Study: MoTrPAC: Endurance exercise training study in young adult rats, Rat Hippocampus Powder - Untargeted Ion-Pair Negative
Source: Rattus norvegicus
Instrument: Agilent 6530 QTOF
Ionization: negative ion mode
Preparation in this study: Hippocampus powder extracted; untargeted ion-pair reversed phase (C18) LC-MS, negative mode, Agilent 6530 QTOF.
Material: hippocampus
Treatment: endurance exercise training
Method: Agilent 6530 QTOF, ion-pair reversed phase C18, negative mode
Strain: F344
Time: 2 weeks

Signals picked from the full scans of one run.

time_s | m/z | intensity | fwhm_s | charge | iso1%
67 | 763.007 | 3.0e4 | 5 | 1 | 25
67 | 1154.940 | 2.7e4 | 5 | - | -
67 | 924.890 | 2.5e4 | 5 | - | -
67 | 1008.897 | 2.5e4 | 5 | 1 | 27
67 | 403.025 | 2.4e4 | 5 | 1 | 15
67 | 1104.883 | 2.4e4 | 5 | 1 | 32
67 | 1186.888 | 2.4e4 | 5 | 1 | 48
67 | 665.024 | 1.9e4 | 5 | - | -
67 | 1040.980 | 1.9e4 | 5 | - | -
67 | 646.916 | 1.8e4 | 5 | - | -
67 | 450.950 | 1.7e4 | 5 | 1 | 15
67 | 1138.962 | 1.7e4 | 5 | - | -
67 | 942.999 | 1.7e4 | 5 | 1 | 29
67 | 926.889 | 1.6e4 | 5 | - | -
67 | 1022.873 | 1.5e4 | 5 | 1 | 25
67 | 305.043 | 1.5e4 | 5 | - | -
67 | 548.933 | 1.5e4 | 5 | - | -
67 | 744.899 | 1.4e4 | 5 | 1 | 20
67 | 845.015 | 1.4e4 | 5 | - | -
67 | 239.009 | 1.3e4 | 5 | - | -
67 | 862.991 | 1.2e4 | 5 | 1 | 26
67 | 352.967 | 1.2e4 | 5 | - | -
67 | 223.034 | 1.1e4 | 5 | - | -
67 | 59.018 | 1.1e4 | 9 | - | -
67 | 1140.964 | 1.0e4 | 5 | 1 | 38
67 | 842.882 | 9.9e3 | 5 | - | -
67 | 682.002 | 9.4e3 | 5 | - | -
67 | 994.923 | 8.9e3 | 5 | - | -
67 | 814.932 | 8.7e3 | 5 | 1 | 21
67 | 797.960 | 8.7e3 | 5 | - | -
67 | 648.916 | 8.6e3 | 5 | - | -
67 | 421.000 | 7.8e3 | 5 | - | -
67 | 977.951 | 7.8e3 | 5 | 1 | 86
67 | 1075.932 | 7.7e3 | 5 | 1 | 87
67 | 798.956 | 7.6e3 | 5 | - | -
67 | 1122.916 | 7.0e3 | 7 | 1 | 61
67 | 1173.918 | 6.9e3 | 5 | 1 | 97
67 | 1108.877 | 6.1e3 | 7 | - | -
67 | 844.884 | 5.8e3 | 5 | - | -
67 | 830.906 | 5.8e3 | 5 | - | -
67 | 1114.935 | 5.7e3 | 5 | - | -
67 | 1081.925 | 5.7e3 | 7 | - | -
67 | 940.865 | 5.5e3 | 5 | - | -
67 | 550.932 | 5.5e3 | 5 | - | -
67 | 1130.913 | 5.4e3 | 5 | 1 | 66
67 | 387.051 | 5.2e3 | 5 | - | -
67 | 700.974 | 5.1e3 | 5 | - | -
67 | 1178.903 | 4.9e3 | 4 | 1 | 118
67 | 928.889 | 4.9e3 | 5 | - | -
67 | 1157.946 | 4.9e3 | 5 | 1 | 93
67 | 1032.928 | 4.8e3 | 5 | 1 | 62
67 | 1180.409 | 4.8e3 | 4 | 1 | 46
67 | 634.941 | 4.6e3 | 5 | - | -
67 | 1023.940 | 4.5e3 | 5 | - | -
67 | 847.015 | 4.4e3 | 5 | - | -
68 | 716.949 | 8.0e3 | 5 | 1 | 20
68 | 585.016 | 5.6e3 | 5 | - | -
68 | 503.008 | 5.5e3 | 5 | - | -
73 | 145.062 | 3.1e4 | 3 | 1 | 10
73 | 214.049 | 9.8e3 | 4 | - | -
74 | 402.165 | 1.3e4 | 5 | 1 | 20
75 | 381.110 | 4.0e4 | 5 | 1 | 14
75 | 631.139 | 3.9e4 | 4 | - | -
75 | 756.153 | 3.6e4 | 4 | - | -
75 | 881.167 | 2.9e4 | 4 | - | -
75 | 624.067 | 2.3e4 | 3 | - | -
75 | 964.136 | 1.4e4 | 4 | - | -
75 | 589.093 | 1.3e4 | 4 | - | -
75 | 883.165 | 9.9e3 | 4 | - | -
75 | 846.193 | 9.4e3 | 4 | - | -
75 | 875.098 | 8.0e3 | 3 | - | -
75 | 721.180 | 7.8e3 | 4 | - | -
75 | 79.958 | 6.9e3 | 8 | - | -
75 | 750.083 | 5.4e3 | 5 | - | -
76 | 499.051 | 3.8e4 | 4 | 1 | 12
76 | 755.135 | 2.2e4 | 3 | - | -
76 | 887.220 | 1.8e4 | 3 | - | -
76 | 374.037 | 4.5e3 | 6 | - | -
77 | 249.022 | 7.3e4 | 6 | 1 | 8
77 | 505.106 | 3.6e4 | 4 | - | -
77 | 636.176 | 3.5e4 | 4 | - | -
77 | 630.121 | 3.4e4 | 4 | - | -
77 | 892.259 | 2.4e4 | 3 | - | -
77 | 637.191 | 2.2e4 | 4 | - | -
77 | 761.190 | 1.7e4 | 3 | - | -
77 | 762.206 | 1.6e4 | 3 | - | -
77 | 768.260 | 9.8e3 | 4 | - | -
77 | 1148.342 | 8.6e3 | 5 | - | -
77 | 720.162 | 6.9e3 | 3 | - | -
77 | 595.147 | 6.6e3 | 4 | - | -
77 | 1024.341 | 6.2e3 | 3 | - | -
78 | 124.008 | 6.9e4 | 10 | 1 | 3
78 | 511.161 | 2.7e4 | 5 | 1 | 23
78 | 898.314 | 1.7e4 | 4 | 1 | 50
78 | 905.384 | 1.5e4 | 5 | 1 | 42
78 | 1160.453 | 1.4e4 | 4 | 1 | 60
78 | 767.246 | 1.1e4 | 4 | - | -
78 | 643.247 | 1.0e4 | 4 | - | -
78 | 380.092 | 8.2e3 | 5 | - | -
78 | 1154.396 | 6.8e3 | 4 | - | -
78 | 1029.382 | 6.3e3 | 4 | 1 | 63
78 | 1023.328 | 5.9e3 | 4 | - | -
78 | 339.063 | 4.9e3 | 6 | - | -
79 | 779.355 | 1.3e5 | 5 | 1 | 31
79 | 1172.562 | 5.6e4 | 5 | 1 | 50
79 | 648.285 | 3.2e4 | 5 | 1 | 37
79 | 386.146 | 2.6e4 | 5 | - | -
79 | 517.216 | 2.2e4 | 5 | 1 | 26
79 | 773.300 | 2.0e4 | 5 | 1 | 36
79 | 904.369 | 1.7e4 | 5 | - | -
79 | 1166.507 | 1.4e4 | 4 | 1 | 65
79 | 910.425 | 1.3e4 | 5 | 1 | 64
79 | 255.077 | 1.3e4 | 5 | - | -
79 | 387.164 | 9.1e3 | 7 | 1 | 24
79 | 1035.439 | 7.6e3 | 5 | 1 | 43
79 | 642.231 | 7.5e3 | 4 | - | -
80 | 1178.617 | 2.6e4 | 4 | 1 | 53
80 | 392.201 | 2.1e4 | 4 | 1 | 16
80 | 654.340 | 1.8e4 | 4 | 1 | 32
80 | 785.410 | 1.7e4 | 4 | 1 | 36
80 | 130.063 | 1.5e4 | 5 | - | -
80 | 523.271 | 1.1e4 | 5 | 1 | 27
80 | 261.132 | 9.4e3 | 4 | 1 | 18
80 | 88.041 | 8.9e3 | 4 | - | -
80 | 916.479 | 7.9e3 | 4 | 1 | 41
80 | 1047.546 | 4.9e3 | 4 | 1 | 48
81 | 851.400 | 9.8e3 | 4 | 1 | 43
81 | 595.317 | 6.0e3 | 4 | - | -
81 | 857.456 | 5.3e3 | 4 | - | -
81 | 1045.010 | 5.0e3 | 7 | 1 | 29
83 | 575.268 | 4.7e3 | 3 | - | -
84 | 847.355 | 4.9e3 | 5 | - | -
85 | 140.012 | 8.7e3 | 18 | - | -
85 | 585.217 | 7.7e3 | 4 | - | -
85 | 595.166 | 6.2e3 | 5 | 1 | 19
85 | 726.236 | 4.7e3 | 3 | - | -
86 | 281.031 | 1.5e4 | 13 | 1 | 8
86 | 464.097 | 1.1e4 | 13 | 1 | 13
86 | 736.185 | 8.6e3 | 5 | 1 | 18
86 | 323.078 | 6.3e3 | 11 | 1 | 15
86 | 877.205 | 5.5e3 | 5 | 1 | 23
87 | 605.116 | 1.2e4 | 14 | - | -
92 | 788.183 | 5.5e3 | 11 | - | -
92 | 768.117 | 4.6e3 | 13 | 1 | 26
92 | 909.135 | 4.6e3 | 13 | 1 | 29
93 | 887.154 | 7.1e3 | 11 | 1 | 24
93 | 1028.173 | 5.6e3 | 11 | 1 | 27
94 | 845.107 | 6.0e3 | 12 | 1 | 27
95 | 867.089 | 4.4e3 | 12 | 1 | 22
96 | 444.032 | 4.4e3 | 17 | - | -
106 | 116.929 | 7.6e3 | 14 | - | -
132 | 151.026 | 1.3e4 | 14 | 1 | 9
143 | 243.063 | 2.0e4 | 10 | 1 | 13
143 | 374.157 | 1.5e4 | 9 | 1 | 19
143 | 283.164 | 4.5e3 | 8 | - | -
144 | 396.139 | 9.5e3 | 10 | 1 | 25
147 | 487.132 | 2.1e4 | 10 | 1 | 27
220 | 215.961 | 9.6e3 | 20 | 1 | 26
220 | 115.921 | 7.3e3 | 17 | - | -
221 | 183.971 | 1.9e4 | 19 | 1 | 20
222 | 132.924 | 7.4e3 | 20 | - | -
224 | 102.057 | 9.6e3 | 8 | 1 | 7
224 | 331.046 | 5.4e3 | 20 | - | -
225 | 146.046 | 4.7e4 | 11 | 1 | 8
225 | 201.981 | 5.2e3 | 16 | - | -
226 | 99.926 | 6.0e3 | 16 | - | -
227 | 245.971 | 1.8e4 | 22 | 1 | 19
230 | 366.999 | 4.5e3 | 9 | 1 | 29
257 | 231.956 | 1.1e4 | 9 | 1 | 17
258 | 115.921 | 1.5e4 | 9 | - | -
258 | 132.924 | 9.2e3 | 9 | - | -
258 | 99.926 | 7.0e3 | 8 | - | -
258 | 143.976 | 6.9e3 | 8 | - | -
279 | 116.929 | 5.7e3 | 28 | - | -
292 | 547.121 | 1.1e4 | 13 | 1 | 21
294 | 487.100 | 1.1e4 | 13 | 1 | 17
294 | 605.036 | 4.8e3 | 13 | - | -
302 | 158.940 | 5.8e3 | 34 | - | -
313 | 445.053 | 9.7e3 | 11 | 1 | 16
324 | 980.017 | 2.8e5 | 3 | 1 | 23
324 | 1037.930 | 2.0e4 | 3 | 1 | 35
324 | 1051.946 | 1.8e4 | 3 | 1 | 29
324 | 955.972 | 1.1e4 | 4 | - | -
324 | 1122.961 | 7.8e3 | 3 | - | -
324 | 966.001 | 6.3e3 | 3 | - | -
324 | 1056.032 | 6.0e3 | 3 | - | -
324 | 1023.978 | 5.6e3 | 5 | - | -
334 | 273.038 | 3.3e4 | 5 | 1 | 6
342 | 175.025 | 1.7e4 | 9 | 1 | 8
342 | 134.047 | 7.8e3 | 7 | - | -
342 | 173.009 | 6.0e3 | 8 | - | -
343 | 440.106 | 2.9e4 | 9 | 1 | 20
343 | 533.186 | 1.6e4 | 6 | 1 | 24
343 | 586.098 | 8.9e3 | 7 | - | -
343 | 587.103 | 6.3e3 | 7 | 1 | 30
346 | 493.018 | 6.9e3 | 10 | 1 | 24
346 | 511.028 | 4.8e3 | 10 | 1 | 34
352 | 191.020 | 7.4e3 | 8 | 1 | 10
354 | 617.205 | 1.8e4 | 5 | 1 | 27
354 | 308.099 | 1.8e4 | 6 | 1 | 14
